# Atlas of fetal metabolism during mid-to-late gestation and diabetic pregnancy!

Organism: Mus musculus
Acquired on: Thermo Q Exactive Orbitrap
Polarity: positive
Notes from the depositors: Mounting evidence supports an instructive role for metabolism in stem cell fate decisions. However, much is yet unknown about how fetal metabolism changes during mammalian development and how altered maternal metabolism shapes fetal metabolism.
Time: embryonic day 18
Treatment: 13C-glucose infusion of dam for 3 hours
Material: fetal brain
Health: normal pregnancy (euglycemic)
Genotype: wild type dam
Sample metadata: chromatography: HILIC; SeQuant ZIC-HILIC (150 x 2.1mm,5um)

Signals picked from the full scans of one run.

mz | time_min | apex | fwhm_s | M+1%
141.0504 | 15.48 | 5.2e4 | 325 | -
137.9834 | 15.48 | 3.7e4 | 309 | -
437.9231 | 15.48 | 6.4e3 | 160 | -
536.1628 | 15.48 | 5.8e3 | 130 | -
232.1898 | 15.48 | 4.6e3 | 31 | -
106.9715 | 15.48 | 4.6e3 | 21 | -
212.1299 | 15.54 | 4.3e4 | 52 | -
225.0194 | 15.60 | 7.1e3 | 240 | -
240.9971 | 15.60 | 5.7e3 | 192 | -
135.0801 | 15.60 | 5.6e3 | 25 | -
94.0653 | 15.60 | 5.0e3 | 39 | -
206.1385 | 15.60 | 4.9e3 | 42 | -
421.3199 | 15.60 | 4.3e3 | 42 | -
197.0081 | 15.66 | 1.4e4 | 278 | -
403.9361 | 15.66 | 8.6e3 | 202 | -
354.2834 | 15.66 | 6.0e3 | 32 | -
201.1588 | 15.66 | 5.7e3 | 66 | -
110.0601 | 15.66 | 5.6e3 | 132 | -
406.8856 | 15.66 | 4.9e3 | 28 | -
212.0133 | 15.71 | 3.0e4 | 42 | -
200.1719 | 15.71 | 5.4e3 | 42 | -
198.0068 | 15.71 | 4.9e3 | 69 | -
342.1684 | 15.71 | 4.9e3 | 25 | -
214.1793 | 15.71 | 4.8e3 | 109 | -
305.2501 | 15.71 | 4.5e3 | 76 | -
142.0514 | 15.77 | 6.3e3 | 265 | -
212.1142 | 15.83 | 1.5e4 | 42 | -
212.0710 | 15.83 | 1.0e4 | 41 | -
221.0226 | 15.83 | 6.0e3 | 240 | -
171.0877 | 15.83 | 5.0e3 | 25 | -
291.0674 | 15.89 | 1.6e4 | 274 | -
290.0334 | 15.89 | 1.4e4 | 302 | -
709.7889 | 15.89 | 1.0e4 | 18 | -
445.1631 | 15.89 | 5.6e3 | 177 | -
272.2572 | 15.89 | 4.7e3 | 35 | -
212.1752 | 15.95 | 3.5e4 | 38 | -
212.0743 | 16.01 | 2.1e4 | 32 | -
212.1158 | 16.01 | 1.7e4 | 76 | -
195.9734 | 16.01 | 7.2e3 | 247 | -
212.0605 | 16.07 | 4.9e4 | 128 | -
